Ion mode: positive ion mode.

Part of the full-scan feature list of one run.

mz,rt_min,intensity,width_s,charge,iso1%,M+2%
594.544,16.62,8.6e1,5,1,56,-
413.237,16.65,1.3e3,4,-,-,-
414.246,16.65,4.2e2,4,-,-,-
803.475,16.65,3.1e2,3,1,52,-
391.260,16.66,5.0e2,5,1,30,-
149.024,16.66,1.6e2,4,-,-,-
393.273,16.68,3.4e2,3,1,27,-
622.567,16.74,7.8e1,10,-,-,-
536.132,16.79,1.0e2,6,-,-,-
536.123,16.79,9.6e1,7,-,-,-
580.529,16.83,8.5e1,12,-,-,-
634.578,16.85,8.0e1,9,-,-,-
592.533,16.91,8.4e1,16,-,-,-
618.537,16.94,8.3e1,4,-,-,-
360.304,16.99,1.8e2,4,-,-,-
675.619,17.00,4.2e3,3,1,48,12
338.857,17.00,1.7e3,4,1,37,-
340.359,17.00,1.2e3,2,-,-,-
340.010,17.00,9.3e2,3,-,-,-
338.756,17.00,7.7e2,3,-,-,-
321.296,17.00,7.6e2,5,1,32,-
340.763,17.00,5.8e2,3,-,-,-
406.301,17.00,5.1e2,3,-,-,-
339.635,17.00,5.0e2,3,-,-,-
340.149,17.00,3.1e2,3,-,-,-
341.281,17.00,3.0e2,3,-,-,-
266.162,17.00,2.7e2,5,-,-,-
228.188,17.00,2.6e2,6,1,15,-
340.907,17.00,2.5e2,4,-,-,-
341.140,17.00,2.5e2,2,-,-,-
697.600,17.00,1.9e2,4,1,50,20
339.495,17.00,1.8e2,3,-,-,-
340.516,17.00,1.6e2,3,-,-,-
303.288,17.00,1.1e2,3,-,-,-
374.284,17.00,1.0e2,2,-,-,-
341.651,17.00,9.8e1,2,-,-,-
284.173,17.00,9.4e1,4,-,-,-
226.180,17.01,8.4e1,6,-,-,-
649.598,17.01,8.3e1,3,-,-,-
250.166,17.01,5.2e2,6,-,-,-
312.309,17.02,4.0e2,4,1,25,-
101.075,17.05,1.2e2,35,-,-,-
620.558,17.05,1.1e2,4,-,-,-
594.548,17.06,1.1e2,6,-,-,-
576.501,17.06,7.9e1,6,-,-,-
592.527,17.07,1.1e2,8,-,-,-
441.269,17.09,2.9e2,16,-,-,-
419.288,17.10,2.0e2,11,1,28,-
763.451,17.10,2.0e2,6,-,-,-
226.947,17.10,8.3e1,8,-,-,-
750.458,17.11,7.5e2,6,1,52,15
663.406,17.11,1.8e2,7,1,44,-
708.459,17.11,1.7e2,6,1,50,-
685.380,17.12,4.4e2,6,1,44,-
764.472,17.12,4.1e2,6,1,43,13
742.436,17.12,1.0e2,2,1,48,-
694.441,17.12,8.3e1,6,-,-,-
686.380,17.12,1.9e2,7,-,-,-
580.528,17.12,1.0e2,10,-,-,-
604.524,17.12,9.9e1,5,-,-,-
662.604,17.12,8.1e1,6,-,-,-
590.516,17.14,9.3e1,16,-,-,-
442.273,17.14,8.9e1,13,-,-,-
690.623,17.14,8.0e1,9,-,-,-
618.540,17.17,1.1e2,44,1,54,-
582.540,17.17,8.9e1,6,-,-,-
620.565,17.18,1.1e2,7,-,-,-
564.508,17.18,9.5e1,12,-,-,-
616.525,17.18,8.2e1,13,-,-,-
636.585,17.20,1.1e2,16,-,-,-
552.504,17.20,8.6e1,12,-,-,-
624.586,17.21,9.9e1,4,-,-,-
582.548,17.21,8.6e1,19,1,46,-
421.306,17.21,8.4e1,5,-,-,-
596.558,17.23,9.4e1,16,-,-,-
630.537,17.23,8.6e1,18,-,-,-
644.551,17.23,8.2e1,14,-,-,-
580.535,17.23,1.1e2,11,-,-,-
594.551,17.23,1.0e2,6,-,-,-
592.534,17.24,9.9e1,12,-,-,-
550.490,17.25,8.0e1,20,-,-,-
660.579,17.26,9.6e1,30,-,-,-
646.568,17.28,1.1e2,42,-,-,-
678.615,17.28,8.0e1,8,-,-,-
564.499,17.28,8.5e1,7,-,-,-
604.527,17.29,9.9e1,19,-,-,-
610.569,17.29,9.5e1,6,-,-,-
265.954,17.29,9.4e1,18,-,-,-
676.610,17.29,8.4e1,13,-,-,-
606.546,17.30,1.2e2,20,-,-,-
674.594,17.30,8.9e1,22,-,-,-
578.515,17.31,1.1e2,27,-,-,-
662.596,17.31,1.0e2,14,-,-,-
421.302,17.31,8.8e1,8,-,-,-
607.537,17.31,7.8e1,11,-,-,-
621.387,17.32,4.0e2,16,1,42,15
578.524,17.32,9.9e1,9,-,-,-
638.599,17.32,8.9e1,10,-,-,-
554.523,17.32,8.3e1,14,-,-,-
622.574,17.33,1.3e2,36,1,51,-
566.518,17.34,1.1e2,47,-,-,-
590.512,17.34,9.7e1,6,-,-,-
648.583,17.34,1.0e2,18,-,-,-
652.606,17.34,8.6e1,5,-,-,-
632.555,17.36,9.9e1,15,1,63,-
692.619,17.36,8.3e1,7,-,-,-
226.946,17.37,1.1e2,13,-,-,-
592.532,17.38,1.1e2,5,-,-,-
441.267,17.38,9.9e1,4,-,-,-
562.490,17.39,8.3e1,23,-,-,-
606.539,17.40,1.1e2,3,-,-,-
650.598,17.40,1.0e2,7,-,-,-
622.397,17.41,1.4e2,3,-,-,-
620.557,17.41,1.2e2,42,-,-,-
594.543,17.42,1.4e2,29,-,-,-
338.324,17.42,8.6e1,13,-,-,-
606.548,17.43,1.2e2,17,-,-,-
580.534,17.43,1.1e2,11,1,61,-
624.582,17.45,9.4e1,10,-,-,-
568.527,17.45,9.2e1,3,-,-,-
552.505,17.45,9.0e1,19,-,-,-
821.469,17.45,1.8e2,17,1,52,-
636.585,17.45,1.0e2,24,-,-,-
652.601,17.45,9.7e1,5,-,-,-
662.600,17.46,9.4e1,10,-,-,-
592.528,17.47,1.1e2,4,-,-,-
590.512,17.47,9.4e1,11,-,-,-
632.561,17.47,8.9e1,9,-,-,-
674.598,17.47,8.2e1,6,-,-,-
576.501,17.47,8.0e1,27,-,-,-
608.558,17.48,1.2e2,13,-,-,-
596.559,17.48,9.2e1,11,-,-,-
634.570,17.50,1.2e2,47,-,-,-
592.535,17.50,9.5e1,10,-,-,-
582.538,17.51,9.8e1,6,-,-,-
568.523,17.51,8.6e1,8,-,-,-
622.565,17.52,1.1e2,10,-,-,-
632.553,17.52,1.0e2,4,-,-,-
610.571,17.52,9.9e1,22,-,-,-
582.549,17.52,9.6e1,18,-,-,-
650.604,17.52,8.6e1,4,-,-,-
595.546,17.52,8.1e1,22,-,-,-
568.535,17.53,8.6e1,16,-,-,-
676.608,17.53,8.1e1,8,-,-,-
664.611,17.54,8.8e1,22,-,-,-
680.614,17.54,8.4e1,6,-,-,-
609.562,17.55,8.1e1,5,-,-,-
578.519,17.56,9.1e1,21,-,-,-
564.503,17.56,8.4e1,13,-,-,-
580.529,17.56,9.7e1,6,-,-,-
650.593,17.59,9.0e1,7,-,-,-
144.982,17.61,2.9e2,4,-,-,-
467.073,17.61,1.5e2,3,1,38,-
103.960,17.61,1.1e2,4,-,-,-
146.981,17.61,1.7e2,4,-,-,-
265.953,17.62,1.2e2,22,-,-,-
664.593,17.63,9.0e1,6,-,-,-
430.887,17.67,2.9e2,11,1,10,-
634.826,17.68,1.7e2,11,-,-,-
498.868,17.68,1.6e2,12,-,-,-
226.945,17.69,3.7e2,13,-,-,-
702.809,17.69,1.9e2,9,-,-,-
566.847,17.69,1.8e2,11,-,-,-
838.762,17.69,1.4e2,10,-,-,-
906.744,17.69,1.2e2,9,-,-,-
974.732,17.69,9.5e1,6,-,-,-
770.781,17.71,1.7e2,11,-,-,-
610.579,17.71,8.6e1,8,-,-,-
362.905,17.72,1.7e2,8,-,-,-
498.864,17.73,1.3e2,5,1,16,-
158.964,17.74,1.7e2,13,-,-,-
622.571,17.74,1.0e2,10,-,-,-
636.589,17.74,9.1e1,3,-,-,-
605.521,17.75,8.2e1,14,-,-,-
568.540,17.75,7.8e1,2,-,-,-
662.590,17.76,9.5e1,8,-,-,-
594.542,17.76,9.2e1,10,1,62,-
664.606,17.76,9.0e1,11,-,-,-
592.527,17.76,8.6e1,9,-,-,-
608.558,17.77,1.1e2,8,-,-,-
265.955,17.77,1.1e2,5,-,-,-
692.620,17.77,7.8e1,6,-,-,-
648.586,17.78,9.4e1,8,-,-,-
604.523,17.78,8.1e1,9,-,-,-
146.983,17.79,1.2e2,6,-,-,-
632.552,17.79,9.1e1,14,-,-,-
638.596,17.79,8.4e1,19,-,-,-
490.781,17.81,5.6e2,3,-,-,-
453.754,17.81,2.8e2,2,-,-,-
494.776,17.81,2.1e2,2,-,-,-
486.784,17.81,1.8e2,2,-,-,-
149.953,17.82,2.7e2,2,-,-,-
223.983,17.82,1.3e2,4,-,-,-
303.869,17.82,1.3e2,4,-,-,-
182.964,17.83,2.4e2,5,-,-,-
115.969,17.83,1.3e2,3,-,-,-
243.876,17.83,2.2e2,3,-,-,-
270.877,17.83,1.0e2,4,-,-,-
282.897,17.85,1.2e2,4,-,-,-
242.876,17.85,1.1e2,6,-,-,-
